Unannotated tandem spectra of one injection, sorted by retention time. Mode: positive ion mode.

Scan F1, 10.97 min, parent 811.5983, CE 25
| m/z | rel. int. |
|---|---|
| 86.0968 | 41 |
| 124.9997 | 21 |
| 184.0730 | 999 |

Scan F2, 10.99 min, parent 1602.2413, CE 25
| m/z | rel. int. |
|---|---|
| 86.0968 | 42 |
| 184.0730 | 999 |
| 185.0764 | 66 |
| 788.6155 | 55 |
| 789.6187 | 50 |
| 814.6315 | 52 |
| 815.6343 | 56 |

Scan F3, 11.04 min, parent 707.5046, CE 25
| m/z | rel. int. |
|---|---|
| 77.8794 | 146 |
| 110.9404 | 199 |
| 184.0730 | 734 |
| 185.0746 | 164 |
| 301.2411 | 537 |
| 310.0781 | 165 |
| 334.1587 | 180 |
| 335.1651 | 999 |
| 336.0964 | 171 |
| 336.1682 | 724 |
| 532.4476 | 162 |
| 546.0680 | 159 |
| 678.0265 | 191 |

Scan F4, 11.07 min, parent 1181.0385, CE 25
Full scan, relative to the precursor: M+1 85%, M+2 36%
| m/z | rel. int. |
|---|---|
| 588.5311 | 999 |
| 615.4946 | 314 |

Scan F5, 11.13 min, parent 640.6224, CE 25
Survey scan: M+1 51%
| m/z | rel. int. |
|---|---|
| 160.1475 | 11 |
| 160.1647 | 6 |
| 283.2626 | 35 |
| 311.2936 | 163 |
| 338.2776 | 6 |
| 339.2808 | 14 |
| 340.2870 | 16 |
| 341.2941 | 14 |
| 342.2989 | 12 |
| 356.3513 | 201 |
| 374.3617 | 10 |
| 384.3826 | 44 |
| 578.5852 | 28 |
| 605.5316 | 19 |
| 640.6224 | 999 |

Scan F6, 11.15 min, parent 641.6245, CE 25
| m/z | rel. int. |
|---|---|
| 303.2278 | 473 |
| 337.2722 | 907 |
| 339.2885 | 796 |
| 359.2549 | 999 |
| 361.2697 | 561 |

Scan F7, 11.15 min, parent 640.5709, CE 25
| m/z | rel. int. |
|---|---|
| 160.1473 | 60 |
| 160.1645 | 36 |
| 283.2625 | 187 |
| 311.2936 | 862 |
| 338.2758 | 70 |
| 339.2807 | 117 |
| 340.2870 | 131 |
| 341.2946 | 123 |
| 342.2980 | 105 |
| 343.3038 | 37 |
| 356.3514 | 999 |
| 374.3635 | 48 |
| 384.3825 | 201 |
| 578.5871 | 148 |
| 605.5311 | 155 |

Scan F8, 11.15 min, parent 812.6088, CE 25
| m/z | rel. int. |
|---|---|
| 86.0968 | 42 |
| 124.9997 | 23 |
| 184.0730 | 999 |
| 185.0763 | 118 |
| 341.3045 | 20 |
| 627.5349 | 32 |
| 812.6089 | 23 |

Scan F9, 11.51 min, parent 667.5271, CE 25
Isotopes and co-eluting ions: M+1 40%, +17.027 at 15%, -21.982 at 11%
| m/z | rel. int. |
|---|---|
| 102.1280 | 42 |
| 103.1310 | 5 |
| 166.8726 | 12 |
| 166.8904 | 8 |
| 329.2435 | 16 |
| 337.2719 | 11 |
| 339.2886 | 21 |
| 359.2530 | 9 |
| 361.2669 | 5 |
| 385.2732 | 10 |
| 667.5223 | 999 |

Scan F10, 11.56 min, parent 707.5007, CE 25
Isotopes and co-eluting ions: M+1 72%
| m/z | rel. int. |
|---|---|
| 88.1125 | 93 |
| 110.9423 | 76 |
| 165.0910 | 74 |
| 184.0733 | 249 |
| 300.8828 | 63 |
| 301.2063 | 134 |
| 301.2462 | 134 |
| 639.4921 | 96 |
| 707.5003 | 999 |

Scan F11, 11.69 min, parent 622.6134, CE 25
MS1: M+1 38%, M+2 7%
| m/z | rel. int. |
|---|---|
| 88.0762 | 14 |
| 311.2935 | 236 |
| 338.3409 | 291 |
| 356.3498 | 16 |
| 604.5980 | 6 |
| 622.6124 | 999 |

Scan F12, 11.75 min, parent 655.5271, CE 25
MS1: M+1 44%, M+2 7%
| m/z | rel. int. |
|---|---|
| 81.0699 | 6 |
| 95.0852 | 8 |
| 163.8726 | 11 |
| 163.8898 | 9 |
| 303.2273 | 6 |
| 337.2732 | 16 |
| 353.3033 | 14 |
| 359.2549 | 16 |
| 375.2834 | 8 |
| 655.5211 | 999 |

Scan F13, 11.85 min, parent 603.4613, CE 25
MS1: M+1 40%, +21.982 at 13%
| m/z | rel. int. |
|---|---|
| 85.1016 | 36 |
| 95.0855 | 25 |
| 193.0124 | 66 |
| 287.2363 | 27 |
| 305.1377 | 281 |
| 333.1687 | 999 |
| 351.1786 | 35 |
| 374.1960 | 24 |
| 393.2258 | 22 |

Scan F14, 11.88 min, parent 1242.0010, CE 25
| m/z | rel. int. |
|---|---|
| 86.0969 | 164 |
| 146.9814 | 106 |
| 301.2328 | 23 |
| 652.5997 | 999 |
| 653.6033 | 214 |
| 776.5917 | 939 |
| 777.5947 | 201 |
| 835.6648 | 871 |
| 836.6678 | 204 |

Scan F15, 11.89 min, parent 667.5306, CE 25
| m/z | rel. int. |
|---|---|
| 81.0702 | 16 |
| 95.0862 | 19 |
| 97.1012 | 19 |
| 166.8752 | 13 |
| 264.2679 | 17 |
| 270.7451 | 14 |
| 301.2367 | 27 |
| 311.2334 | 19 |
| 339.2885 | 22 |
| 341.3045 | 18 |
| 455.5337 | 16 |
| 649.6322 | 47 |
| 667.5256 | 999 |

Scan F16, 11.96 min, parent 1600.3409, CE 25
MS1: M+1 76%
| m/z | rel. int. |
|---|---|
| 86.0968 | 35 |
| 124.9997 | 20 |
| 184.0728 | 999 |
| 787.6677 | 44 |
| 813.6829 | 44 |

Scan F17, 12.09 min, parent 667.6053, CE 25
| m/z | rel. int. |
|---|---|
| 166.8735 | 524 |
| 166.8915 | 249 |
| 301.2191 | 221 |
| 327.2287 | 999 |
| 341.3033 | 933 |
| 383.2538 | 926 |

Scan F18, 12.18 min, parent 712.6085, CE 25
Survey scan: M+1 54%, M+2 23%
| m/z | rel. int. |
|---|---|
| 81.0703 | 44 |
| 83.0496 | 47 |
| 83.0859 | 35 |
| 95.0858 | 60 |
| 97.1014 | 27 |
| 109.1013 | 39 |
| 157.0852 | 24 |
| 239.2363 | 44 |
| 265.2511 | 45 |
| 313.2733 | 50 |
| 339.2891 | 46 |
| 381.2992 | 31 |
| 395.3148 | 287 |
| 421.3302 | 328 |
| 439.3402 | 64 |
| 551.5035 | 27 |
| 577.5176 | 999 |
| 644.5298 | 120 |

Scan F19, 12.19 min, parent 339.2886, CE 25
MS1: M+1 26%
| m/z | rel. int. |
|---|---|
| 81.0702 | 105 |
| 83.0859 | 133 |
| 85.1012 | 23 |
| 93.0702 | 31 |
| 95.0857 | 130 |
| 97.0648 | 21 |
| 97.1013 | 97 |
| 107.0855 | 33 |
| 109.1010 | 72 |
| 111.0801 | 20 |
| 111.1170 | 39 |
| 121.1011 | 85 |
| 123.1166 | 33 |
| 135.1164 | 86 |
| 149.1318 | 44 |
| 247.2398 | 27 |
| 265.2515 | 40 |
| 339.2878 | 999 |

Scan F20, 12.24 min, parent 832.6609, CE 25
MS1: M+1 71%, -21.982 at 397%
| m/z | rel. int. |
|---|---|
| 86.0968 | 10 |
| 146.9816 | 7 |
| 184.0730 | 135 |
| 208.1551 | 11 |
| 208.1800 | 6 |
| 649.5157 | 21 |
| 652.6132 | 6 |
| 773.5056 | 8 |
| 832.6619 | 999 |

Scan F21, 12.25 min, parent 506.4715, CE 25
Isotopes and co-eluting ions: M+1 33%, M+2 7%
| m/z | rel. int. |
|---|---|
| 126.6120 | 12 |
| 506.4708 | 999 |

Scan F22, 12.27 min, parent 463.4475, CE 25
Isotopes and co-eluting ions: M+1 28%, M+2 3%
| m/z | rel. int. |
|---|---|
| 115.8567 | 13 |
| 115.8672 | 6 |
| 407.3835 | 8 |
| 463.4472 | 999 |

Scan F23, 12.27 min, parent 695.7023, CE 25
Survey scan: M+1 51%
| m/z | rel. int. |
|---|---|
| 102.1279 | 999 |
| 264.2680 | 42 |

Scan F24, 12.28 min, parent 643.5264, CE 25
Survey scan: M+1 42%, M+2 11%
| m/z | rel. int. |
|---|---|
| 160.8731 | 11 |
| 160.8902 | 9 |
| 303.2296 | 6 |
| 337.2721 | 11 |
| 339.2889 | 5 |
| 341.3026 | 10 |
| 359.2552 | 15 |
| 363.2872 | 7 |
| 643.5237 | 999 |

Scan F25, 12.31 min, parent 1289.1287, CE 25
| m/z | rel. int. |
|---|---|
| 642.5804 | 49 |
| 643.5314 | 53 |
| 668.5941 | 999 |
| 669.5994 | 58 |

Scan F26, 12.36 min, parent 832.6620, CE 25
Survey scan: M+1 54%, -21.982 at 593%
| m/z | rel. int. |
|---|---|
| 86.0969 | 11 |
| 146.9810 | 7 |
| 184.0730 | 188 |
| 185.0765 | 12 |
| 208.1545 | 11 |
| 208.1797 | 6 |
| 649.5167 | 23 |
| 773.5037 | 9 |
| 832.6625 | 999 |

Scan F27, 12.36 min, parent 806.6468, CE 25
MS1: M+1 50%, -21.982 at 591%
| m/z | rel. int. |
|---|---|
| 86.0968 | 13 |
| 124.9997 | 7 |
| 184.0730 | 260 |
| 806.6464 | 999 |

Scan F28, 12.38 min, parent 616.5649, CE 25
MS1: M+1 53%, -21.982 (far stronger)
| m/z | rel. int. |
|---|---|
| 154.1338 | 12 |
| 154.1491 | 7 |
| 250.2535 | 5 |
| 262.2524 | 8 |
| 283.9675 | 5 |
| 301.2173 | 7 |
| 598.5927 | 11 |
| 616.5658 | 999 |

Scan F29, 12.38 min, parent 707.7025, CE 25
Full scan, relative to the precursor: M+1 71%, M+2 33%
| m/z | rel. int. |
|---|---|
| 88.1124 | 999 |
| 262.2521 | 73 |
| 602.5877 | 25 |

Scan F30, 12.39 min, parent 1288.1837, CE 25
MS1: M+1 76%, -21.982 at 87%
| m/z | rel. int. |
|---|---|
| 642.5785 | 457 |
| 668.5939 | 999 |

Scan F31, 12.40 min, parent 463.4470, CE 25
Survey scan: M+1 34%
| m/z | rel. int. |
|---|---|
| 115.8568 | 10 |
| 115.8670 | 5 |
| 407.3853 | 7 |
| 463.4471 | 999 |

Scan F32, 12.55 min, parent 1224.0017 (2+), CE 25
| m/z | rel. int. |
|---|---|
| 84.9516 | 24 |
| 86.0968 | 138 |
| 91.5150 | 29 |
| 146.9815 | 61 |
| 198.0886 | 23 |
| 640.5996 | 561 |
| 641.6030 | 242 |
| 642.6092 | 24 |
| 764.5917 | 849 |
| 765.5950 | 422 |
| 766.5991 | 50 |
| 823.6649 | 999 |
| 824.6683 | 557 |
| 825.6713 | 74 |
| 1624.3431 | 31 |
| 1625.3491 | 49 |

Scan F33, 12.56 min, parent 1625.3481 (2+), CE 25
| m/z | rel. int. |
|---|---|
| 86.0968 | 134 |
| 91.5150 | 28 |
| 91.6264 | 23 |
| 146.9816 | 37 |
| 184.0730 | 37 |
| 198.0886 | 49 |
| 640.5997 | 400 |
| 641.6031 | 257 |
| 642.6054 | 21 |
| 764.5917 | 740 |
| 765.5950 | 537 |
| 766.5958 | 42 |
| 823.6647 | 999 |
| 824.6680 | 824 |
| 825.6722 | 74 |
| 1625.3452 | 187 |

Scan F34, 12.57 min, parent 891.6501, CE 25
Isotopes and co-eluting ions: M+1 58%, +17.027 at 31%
| m/z | rel. int. |
|---|---|
| 84.9515 | 26 |
| 86.0967 | 127 |
| 102.1277 | 37 |
| 146.9814 | 80 |
| 184.0722 | 24 |
| 640.5992 | 888 |
| 764.5905 | 999 |
| 823.6639 | 894 |

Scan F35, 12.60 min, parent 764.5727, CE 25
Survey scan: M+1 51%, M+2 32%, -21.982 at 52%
| m/z | rel. int. |
|---|---|
| 79.0548 | 24 |
| 81.0703 | 41 |
| 83.0858 | 25 |
| 85.1016 | 21 |
| 91.0544 | 29 |
| 93.0703 | 29 |
| 95.0857 | 45 |
| 102.1278 | 999 |
| 109.1012 | 33 |
| 119.0858 | 22 |
| 146.9811 | 37 |
| 184.0728 | 58 |
| 239.2357 | 25 |
| 313.2723 | 31 |
| 491.3716 | 36 |
| 575.5017 | 23 |
| 623.5018 | 615 |
| 640.5991 | 299 |

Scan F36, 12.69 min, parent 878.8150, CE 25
| m/z | rel. int. |
|---|---|
| 81.0703 | 26 |
| 83.0860 | 20 |
| 86.0968 | 45 |
| 95.0858 | 30 |
| 109.1012 | 24 |
| 124.9995 | 21 |
| 184.0730 | 999 |
| 577.5174 | 200 |
| 578.5208 | 29 |
| 579.5322 | 215 |
| 604.5379 | 24 |
| 605.5490 | 166 |

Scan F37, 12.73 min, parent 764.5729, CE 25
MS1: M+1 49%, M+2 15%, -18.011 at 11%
| m/z | rel. int. |
|---|---|
| 81.0702 | 28 |
| 91.0545 | 21 |
| 95.0858 | 41 |
| 102.1279 | 999 |
| 109.1013 | 22 |
| 184.0727 | 35 |
| 313.2708 | 26 |
| 491.3704 | 36 |
| 623.5022 | 509 |
| 640.5999 | 21 |

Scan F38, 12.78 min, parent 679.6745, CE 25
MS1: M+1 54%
| m/z | rel. int. |
|---|---|
| 238.2521 | 104 |
| 250.2523 | 999 |
| 251.2557 | 223 |
| 262.2518 | 56 |
| 264.2679 | 371 |
| 265.2710 | 102 |
| 268.2632 | 150 |
| 269.2657 | 44 |
| 282.2777 | 46 |
| 337.2726 | 59 |
| 338.2773 | 54 |
| 381.3355 | 55 |
| 382.3398 | 67 |
| 598.5959 | 67 |
| 599.5949 | 69 |
| 616.6014 | 303 |
| 617.6053 | 336 |
| 644.5655 | 75 |

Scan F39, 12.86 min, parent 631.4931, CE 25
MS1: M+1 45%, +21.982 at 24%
| m/z | rel. int. |
|---|---|
| 85.1016 | 41 |
| 193.0128 | 53 |
| 333.1687 | 999 |
| 351.1787 | 32 |
| 374.1948 | 27 |
| 393.2260 | 30 |

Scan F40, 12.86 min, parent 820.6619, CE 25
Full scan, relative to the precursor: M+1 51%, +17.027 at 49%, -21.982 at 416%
| m/z | rel. int. |
|---|---|
| 184.0729 | 10 |
| 205.1555 | 13 |
| 205.1799 | 5 |
| 820.6610 | 999 |

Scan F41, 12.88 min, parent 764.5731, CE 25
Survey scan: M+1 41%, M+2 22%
| m/z | rel. int. |
|---|---|
| 79.0550 | 21 |
| 81.0704 | 43 |
| 91.0545 | 32 |
| 93.0704 | 25 |
| 95.0859 | 45 |
| 102.1280 | 999 |
| 109.1015 | 35 |
| 131.0857 | 24 |
| 184.0731 | 42 |
| 313.2723 | 34 |
| 491.3728 | 22 |
| 623.5027 | 629 |

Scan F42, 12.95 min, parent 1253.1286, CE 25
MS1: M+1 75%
| m/z | rel. int. |
|---|---|
| 619.5253 | 36 |
| 656.5937 | 999 |

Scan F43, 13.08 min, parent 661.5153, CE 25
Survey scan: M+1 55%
| m/z | rel. int. |
|---|---|
| 81.0701 | 178 |
| 95.0855 | 228 |
| 111.8502 | 166 |
| 148.8295 | 152 |
| 197.0798 | 293 |
| 198.0839 | 227 |
| 262.2542 | 201 |
| 264.2684 | 258 |
| 265.2701 | 199 |
| 287.2318 | 179 |
| 301.2136 | 308 |
| 301.2456 | 224 |
| 314.2752 | 168 |
| 339.2872 | 524 |
| 340.2913 | 440 |
| 661.5065 | 999 |

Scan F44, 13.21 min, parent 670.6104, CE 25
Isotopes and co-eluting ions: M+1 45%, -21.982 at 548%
| m/z | rel. int. |
|---|---|
| 167.6444 | 11 |
| 670.6095 | 999 |

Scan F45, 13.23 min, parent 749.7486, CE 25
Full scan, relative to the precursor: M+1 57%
| m/z | rel. int. |
|---|---|
| 102.1280 | 999 |
| 264.2683 | 44 |
| 630.6160 | 21 |

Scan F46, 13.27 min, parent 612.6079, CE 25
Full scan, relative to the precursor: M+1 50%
| m/z | rel. int. |
|---|---|
| 264.2678 | 999 |
| 612.6070 | 94 |

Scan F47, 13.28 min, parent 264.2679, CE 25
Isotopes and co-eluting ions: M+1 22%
| m/z | rel. int. |
|---|---|
| 82.0657 | 21 |
| 264.2680 | 999 |

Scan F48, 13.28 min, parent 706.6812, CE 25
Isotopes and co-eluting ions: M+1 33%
| m/z | rel. int. |
|---|---|
| 184.0727 | 847 |
| 202.9270 | 201 |
| 264.2678 | 999 |
| 282.2791 | 219 |
| 301.2339 | 532 |
| 407.3129 | 201 |
| 409.3298 | 229 |
| 422.3286 | 282 |
| 433.3334 | 396 |
| 537.6925 | 194 |
| 549.4871 | 237 |
| 575.5018 | 193 |
| 630.6127 | 319 |

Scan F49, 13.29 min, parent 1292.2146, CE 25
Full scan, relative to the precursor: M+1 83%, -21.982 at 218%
| m/z | rel. int. |
|---|---|
| 644.5938 | 544 |
| 670.6091 | 999 |

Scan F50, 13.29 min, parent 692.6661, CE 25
| m/z | rel. int. |
|---|---|
| 81.0703 | 21 |
| 95.0858 | 26 |
| 252.2682 | 75 |
| 264.2679 | 999 |
| 280.2634 | 24 |
| 282.2784 | 137 |
| 337.2727 | 114 |
| 339.2883 | 23 |
| 395.3513 | 129 |
| 600.6092 | 31 |
| 612.6075 | 85 |
| 630.6176 | 331 |
| 657.5809 | 90 |

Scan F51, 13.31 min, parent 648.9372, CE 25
| m/z | rel. int. |
|---|---|
| 252.2680 | 91 |
| 264.2678 | 999 |
| 265.2715 | 47 |
| 282.2782 | 142 |
| 612.6082 | 39 |
| 630.6174 | 90 |

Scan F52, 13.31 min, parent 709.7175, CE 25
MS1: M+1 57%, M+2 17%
| m/z | rel. int. |
|---|---|
| 88.1124 | 999 |
| 264.2679 | 62 |
| 604.6017 | 23 |

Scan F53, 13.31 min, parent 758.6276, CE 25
| m/z | rel. int. |
|---|---|
| 86.0968 | 40 |
| 184.0730 | 999 |
| 461.3622 | 23 |
| 601.5191 | 21 |

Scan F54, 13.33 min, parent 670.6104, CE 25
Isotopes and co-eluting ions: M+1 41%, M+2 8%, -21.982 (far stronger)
| m/z | rel. int. |
|---|---|
| 301.2188 | 7 |
| 670.6096 | 999 |

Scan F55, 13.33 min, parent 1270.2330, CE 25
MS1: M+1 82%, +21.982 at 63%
| m/z | rel. int. |
|---|---|
| 252.2679 | 84 |
| 264.2679 | 999 |
| 282.2784 | 140 |
| 586.5914 | 41 |
| 604.6019 | 226 |
| 612.6074 | 57 |
| 630.6179 | 252 |
| 645.5969 | 22 |
| 646.6003 | 36 |
| 647.6048 | 22 |

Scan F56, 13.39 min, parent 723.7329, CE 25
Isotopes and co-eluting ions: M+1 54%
| m/z | rel. int. |
|---|---|
| 102.1279 | 999 |
| 264.2679 | 51 |
| 604.6049 | 22 |

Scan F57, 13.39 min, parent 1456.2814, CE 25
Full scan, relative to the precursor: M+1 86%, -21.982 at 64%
| m/z | rel. int. |
|---|---|
| 92.7393 | 36 |
| 834.6772 | 999 |

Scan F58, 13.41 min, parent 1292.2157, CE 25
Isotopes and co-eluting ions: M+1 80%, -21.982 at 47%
| m/z | rel. int. |
|---|---|
| 644.5941 | 552 |
| 670.6094 | 999 |

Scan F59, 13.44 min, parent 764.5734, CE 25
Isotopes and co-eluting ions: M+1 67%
| m/z | rel. int. |
|---|---|
| 81.0704 | 21 |
| 91.0545 | 22 |
| 93.0701 | 20 |
| 95.0857 | 29 |
| 102.1279 | 999 |
| 109.1011 | 23 |
| 184.0726 | 23 |
| 282.2778 | 44 |
| 313.2725 | 21 |
| 385.2724 | 23 |
| 623.5023 | 528 |
| 764.5761 | 71 |

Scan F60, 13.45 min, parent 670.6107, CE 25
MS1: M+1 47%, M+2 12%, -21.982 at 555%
| m/z | rel. int. |
|---|---|
| 606.6219 | 8 |
| 670.6095 | 999 |

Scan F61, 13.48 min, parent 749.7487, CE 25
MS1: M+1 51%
| m/z | rel. int. |
|---|---|
| 102.1279 | 999 |
| 262.2520 | 43 |

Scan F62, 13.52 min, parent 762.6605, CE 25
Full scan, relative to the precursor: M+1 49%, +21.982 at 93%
| m/z | rel. int. |
|---|---|
| 86.0968 | 33 |
| 95.0856 | 22 |
| 102.1284 | 23 |
| 109.1012 | 25 |
| 184.0729 | 999 |
| 185.0763 | 154 |
| 186.0774 | 62 |
| 621.4831 | 53 |

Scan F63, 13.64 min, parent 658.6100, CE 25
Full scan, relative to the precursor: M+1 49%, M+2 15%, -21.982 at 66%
| m/z | rel. int. |
|---|---|
| 313.2730 | 28 |
| 658.6096 | 999 |

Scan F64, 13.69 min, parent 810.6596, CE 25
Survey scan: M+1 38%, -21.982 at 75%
| m/z | rel. int. |
|---|---|
| 81.0703 | 45 |
| 86.0968 | 41 |
| 91.0545 | 21 |
| 93.0702 | 30 |
| 95.0858 | 46 |
| 107.0857 | 23 |
| 109.1012 | 29 |
| 121.1011 | 33 |
| 124.9995 | 22 |
| 135.1166 | 32 |
| 184.0730 | 999 |
| 264.2679 | 23 |
| 463.3781 | 24 |
| 489.3927 | 41 |
| 513.3932 | 40 |
| 515.4084 | 34 |
| 545.4557 | 39 |
| 597.4871 | 33 |

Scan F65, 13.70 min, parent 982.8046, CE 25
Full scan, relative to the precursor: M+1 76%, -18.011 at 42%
| m/z | rel. int. |
|---|---|
| 81.0703 | 39 |
| 88.1124 | 53 |
| 95.0857 | 49 |
| 109.1013 | 29 |
| 213.1635 | 23 |
| 239.2359 | 25 |
| 263.2360 | 24 |
| 313.2730 | 112 |
| 319.2389 | 53 |
| 337.2546 | 242 |
| 355.2620 | 148 |
| 367.2820 | 21 |
| 391.2840 | 33 |
| 575.5020 | 999 |
| 667.5284 | 152 |
| 691.5286 | 335 |

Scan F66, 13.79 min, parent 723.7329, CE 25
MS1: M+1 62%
| m/z | rel. int. |
|---|---|
| 88.1124 | 999 |
| 102.1279 | 37 |
| 264.2682 | 52 |
| 618.6171 | 21 |

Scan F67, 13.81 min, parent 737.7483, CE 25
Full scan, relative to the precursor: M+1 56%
| m/z | rel. int. |
|---|---|
| 102.1279 | 999 |
| 264.2675 | 35 |

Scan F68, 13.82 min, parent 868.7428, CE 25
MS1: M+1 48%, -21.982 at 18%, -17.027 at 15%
| m/z | rel. int. |
|---|---|
| 81.0705 | 32 |
| 85.1018 | 35 |
| 88.1123 | 23 |
| 95.0859 | 43 |
| 102.1279 | 999 |
| 109.1015 | 30 |
| 184.0733 | 56 |
| 232.0617 | 26 |
| 275.2020 | 36 |
| 276.2051 | 25 |
| 301.2341 | 29 |
| 319.2257 | 21 |
| 549.4889 | 24 |
| 575.5063 | 26 |
| 586.4543 | 41 |
| 611.4656 | 23 |
| 612.4686 | 67 |
| 614.4868 | 35 |

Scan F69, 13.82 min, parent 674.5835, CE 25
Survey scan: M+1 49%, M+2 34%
| m/z | rel. int. |
|---|---|
| 88.1125 | 157 |
| 110.9369 | 32 |
| 184.0727 | 45 |
| 216.7736 | 29 |
| 264.2681 | 89 |
| 301.2145 | 74 |
| 404.8213 | 34 |
| 674.5820 | 999 |

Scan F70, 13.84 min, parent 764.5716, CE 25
| m/z | rel. int. |
|---|---|
| 81.0703 | 37 |
| 91.0545 | 30 |
| 93.0705 | 24 |
| 95.0857 | 36 |
| 102.1280 | 999 |
| 109.1014 | 32 |
| 131.0852 | 23 |
| 184.0726 | 21 |
| 239.2367 | 26 |
| 313.2724 | 31 |
| 623.5025 | 635 |

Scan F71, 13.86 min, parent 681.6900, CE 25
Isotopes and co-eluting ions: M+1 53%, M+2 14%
| m/z | rel. int. |
|---|---|
| 250.2529 | 85 |
| 251.2561 | 20 |
| 252.2673 | 82 |
| 264.2680 | 999 |
| 265.2711 | 296 |
| 282.2789 | 139 |
| 283.2848 | 37 |
| 301.2233 | 33 |
| 496.2727 | 22 |
| 552.3325 | 22 |
| 600.6064 | 56 |
| 601.6138 | 52 |
| 608.3874 | 26 |
| 618.6183 | 202 |
| 619.6211 | 231 |

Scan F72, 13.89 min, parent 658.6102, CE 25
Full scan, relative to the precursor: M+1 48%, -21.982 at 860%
| m/z | rel. int. |
|---|---|
| 313.2743 | 9 |
| 658.6097 | 999 |

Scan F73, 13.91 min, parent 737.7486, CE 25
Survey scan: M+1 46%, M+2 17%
| m/z | rel. int. |
|---|---|
| 102.1279 | 999 |
| 264.2680 | 33 |

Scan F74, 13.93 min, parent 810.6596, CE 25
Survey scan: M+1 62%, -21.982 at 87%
| m/z | rel. int. |
|---|---|
| 81.0703 | 52 |
| 83.0860 | 24 |
| 86.0968 | 42 |
| 91.0545 | 28 |
| 93.0702 | 29 |
| 95.0859 | 45 |
| 107.0857 | 25 |
| 109.1011 | 33 |
| 121.1012 | 39 |
| 135.1166 | 29 |
| 184.0730 | 999 |
| 264.2677 | 25 |
| 313.2730 | 25 |
| 465.3930 | 117 |
| 489.3940 | 29 |
| 543.4412 | 30 |
| 545.4554 | 25 |
| 599.5023 | 24 |

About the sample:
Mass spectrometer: Thermo Q Exactive Plus Orbitrap
Method: positive mode, reversed phase C18
Run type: pooled QC
Run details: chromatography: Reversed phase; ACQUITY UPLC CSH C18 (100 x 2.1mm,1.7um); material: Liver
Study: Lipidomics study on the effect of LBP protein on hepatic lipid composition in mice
